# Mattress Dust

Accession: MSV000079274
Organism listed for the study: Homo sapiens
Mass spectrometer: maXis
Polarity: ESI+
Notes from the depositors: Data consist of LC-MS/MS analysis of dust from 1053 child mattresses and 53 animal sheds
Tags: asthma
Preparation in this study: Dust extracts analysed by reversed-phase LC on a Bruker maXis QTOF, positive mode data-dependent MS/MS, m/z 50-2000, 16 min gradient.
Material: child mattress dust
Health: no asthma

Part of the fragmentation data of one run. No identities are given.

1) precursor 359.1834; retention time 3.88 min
[163.035:3289]
[207.059:3342]
[218.100:3105]
[233.076:4500]
[251.079:2791]
[277.094:5024]
[337.172:3579]
[359.182:10000]

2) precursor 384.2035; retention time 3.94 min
[133.088:1285]
[205.132:2076]
[233.074:1154]
[384.202:10000]

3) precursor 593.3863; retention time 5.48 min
[593.387:10000]

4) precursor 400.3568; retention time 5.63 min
[296.293:367]
[400.356:10000]

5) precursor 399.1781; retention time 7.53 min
[142.941:397]
[296.295:10000]
[297.298:2332]
[298.302:573]
[399.178:1210]

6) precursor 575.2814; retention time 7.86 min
[455.334:1547]
[456.341:825]
[495.320:533]
[575.282:10000]

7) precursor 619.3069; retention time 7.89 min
[499.359:917]
[500.359:210]
[539.356:136]
[617.423:179]
[619.308:10000]

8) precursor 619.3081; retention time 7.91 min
[133.089:202]
[142.941:141]
[265.104:155]
[499.358:760]
[500.364:276]
[539.359:178]
[617.359:145]
[617.415:139]
[619.308:10000]

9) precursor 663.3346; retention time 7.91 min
[543.387:444]
[544.399:192]
[563.401:116]
[661.452:223]
[663.335:10000]

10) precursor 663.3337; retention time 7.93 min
[543.385:584]
[544.387:353]
[561.396:188]
[661.450:387]
[663.335:10000]

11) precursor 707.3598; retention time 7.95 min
[605.420:367]
[606.416:468]
[607.422:404]
[705.477:511]
[707.359:10000]

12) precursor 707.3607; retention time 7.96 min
[177.113:328]
[587.403:373]
[606.421:519]
[707.361:10000]

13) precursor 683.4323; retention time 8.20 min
[683.432:10000]

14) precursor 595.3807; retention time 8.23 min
[509.278:271]
[595.380:10000]

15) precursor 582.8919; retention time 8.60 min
[133.086:10000]
[144.078:6108]
[166.093:6758]
[177.112:5420]
[221.140:6489]
[333.185:7329]
[377.206:6147]

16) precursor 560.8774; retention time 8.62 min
[133.086:5454]
[144.078:7046]
[166.086:3635]
[177.116:10000]
[188.103:4189]
[289.159:4480]
[333.186:9771]
[377.219:4319]
[413.287:4026]
[421.242:3733]
[427.213:3540]

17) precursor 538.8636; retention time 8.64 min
[133.086:9443]
[144.078:8369]
[166.089:7344]
[177.110:10000]
[188.102:3706]
[289.162:3035]
[333.188:7007]
[340.318:5156]
[377.211:3215]

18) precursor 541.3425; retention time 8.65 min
[133.087:354]
[144.077:418]
[166.088:451]
[177.114:441]
[188.103:256]
[283.266:286]
[289.165:307]
[333.188:554]
[340.322:291]
[375.199:256]
[377.215:315]
[419.217:289]
[538.337:514]
[538.830:263]
[541.344:10000]

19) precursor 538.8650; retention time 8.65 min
[102.068:4739]
[133.086:8613]
[144.074:7109]
[177.115:10000]
[340.318:4971]
[377.207:3123]
[399.268:3728]
[525.281:4104]

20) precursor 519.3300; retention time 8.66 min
[133.087:618]
[144.077:607]
[166.093:391]
[177.112:457]
[289.161:405]
[333.185:309]
[359.204:358]
[375.208:418]
[377.217:498]
[481.264:372]
[516.819:459]
[517.371:1501]
[519.331:10000]

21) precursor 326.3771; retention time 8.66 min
[186.221:2250]
[326.377:10000]

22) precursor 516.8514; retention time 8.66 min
[102.067:2075]
[131.072:1650]
[133.087:10000]
[144.077:2688]
[166.087:1965]
[177.111:6099]
[221.138:2783]
[289.159:2595]
[333.184:3821]
[419.232:1730]

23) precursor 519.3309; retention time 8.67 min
[133.087:450]
[144.078:425]
[166.087:243]
[177.112:546]
[178.113:243]
[188.103:498]
[221.136:250]
[289.162:475]
[333.189:564]
[375.198:409]
[377.211:362]
[378.221:311]
[481.266:273]
[516.331:664]
[516.831:305]
[517.368:975]
[519.331:10000]

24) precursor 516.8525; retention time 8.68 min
[133.086:10000]
[134.089:4431]
[144.077:5610]
[166.091:5610]
[177.111:7593]
[221.137:4683]
[289.160:7344]
[333.191:7974]
[334.188:5063]
[375.205:4600]
[377.213:4727]

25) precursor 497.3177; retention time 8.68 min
[133.086:632]
[144.079:537]
[177.113:735]
[289.165:551]
[333.188:377]
[375.204:334]
[377.215:429]
[494.312:466]
[494.816:356]
[495.808:276]
[497.317:10000]

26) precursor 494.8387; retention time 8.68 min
[133.087:10000]
[144.077:8584]
[155.098:2585]
[166.089:7979]
[177.112:5439]
[188.100:3079]
[289.159:2898]
[333.194:4473]
[377.216:3618]
[419.226:3191]
[481.270:2382]
[482.262:2494]

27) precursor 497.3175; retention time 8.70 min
[133.086:294]
[144.077:667]
[166.088:494]
[175.100:311]
[177.112:427]
[289.164:297]
[333.185:542]
[377.223:438]
[413.275:401]
[494.311:299]
[494.813:514]
[497.316:10000]

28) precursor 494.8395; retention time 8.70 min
[133.087:10000]
[144.076:3357]
[166.092:2078]
[177.112:6216]
[233.075:2576]
[289.161:3835]
[333.190:3357]
[377.213:3606]
[378.223:2754]

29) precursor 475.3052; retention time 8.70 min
[133.088:1367]
[144.076:370]
[333.190:928]
[377.210:520]
[472.796:593]
[473.232:509]
[473.345:1284]
[475.304:10000]

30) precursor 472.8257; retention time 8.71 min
[133.086:2064]
[142.941:1305]
[144.079:2013]
[166.093:1273]
[177.112:2489]
[289.162:1125]
[333.189:1775]
[334.190:778]
[377.215:933]
[419.222:1061]
[437.241:682]
[471.235:10000]

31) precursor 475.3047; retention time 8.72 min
[133.086:903]
[144.077:522]
[177.114:905]
[221.141:423]
[333.187:465]
[334.186:305]
[377.212:629]
[473.244:745]
[473.298:316]
[473.346:764]
[475.304:10000]

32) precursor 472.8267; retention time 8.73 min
[133.088:1108]
[142.941:997]
[144.077:652]
[166.090:931]
[177.111:1283]
[221.137:630]
[289.163:538]
[333.189:801]
[367.275:434]
[375.197:549]
[377.217:597]
[437.234:512]
[471.235:10000]

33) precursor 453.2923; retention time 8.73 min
[133.087:695]
[144.077:877]
[177.111:677]
[289.161:592]
[369.293:1144]
[371.301:490]
[450.286:468]
[450.779:704]
[453.291:10000]

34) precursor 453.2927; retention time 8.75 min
[133.085:827]
[289.161:928]
[333.186:637]
[369.297:1532]
[371.304:973]
[428.272:822]
[450.780:984]
[453.292:10000]

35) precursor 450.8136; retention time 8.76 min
[133.090:587]
[166.092:820]
[177.111:1014]
[221.137:486]
[333.187:693]
[369.298:10000]
[370.297:3286]
[377.217:688]

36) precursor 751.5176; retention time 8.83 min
[751.516:10000]

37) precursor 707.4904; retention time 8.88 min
[133.089:143]
[707.491:10000]

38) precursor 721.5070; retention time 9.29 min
[721.505:10000]

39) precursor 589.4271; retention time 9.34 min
[589.427:10000]

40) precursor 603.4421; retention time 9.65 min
[603.443:10000]

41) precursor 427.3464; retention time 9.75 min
[165.092:10000]
[191.108:2379]

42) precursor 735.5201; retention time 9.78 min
[735.519:10000]

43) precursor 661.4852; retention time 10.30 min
[309.275:543]
[661.486:10000]

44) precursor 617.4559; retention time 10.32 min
[617.458:10000]

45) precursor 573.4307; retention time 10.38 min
[573.430:10000]

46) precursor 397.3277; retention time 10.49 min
[352.395:736]
[382.399:1174]
[397.326:10000]

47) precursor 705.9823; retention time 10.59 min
[133.088:8784]
[144.079:4102]
[166.090:5127]
[177.112:8428]
[188.105:10000]
[210.116:3975]
[333.181:3975]
[377.214:3462]
[421.239:3589]

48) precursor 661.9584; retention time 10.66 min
[133.087:10000]
[144.078:6763]
[166.090:7026]
[177.112:4956]
[188.101:2578]
[221.135:3127]
[465.260:2556]

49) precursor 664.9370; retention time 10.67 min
[133.089:740]
[144.079:1129]
[166.088:1053]
[177.111:899]
[188.105:592]
[232.128:620]
[333.194:910]
[377.206:587]
[664.936:10000]

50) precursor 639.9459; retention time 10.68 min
[133.086:10000]
[144.076:6572]
[166.090:9478]
[177.114:4314]
[210.119:4958]

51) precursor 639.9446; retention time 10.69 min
[133.087:6875]
[134.093:2854]
[144.078:7056]
[166.094:4426]
[175.096:3528]
[177.112:10000]
[221.138:3596]
[333.188:2988]
[377.212:3035]
[499.371:3123]
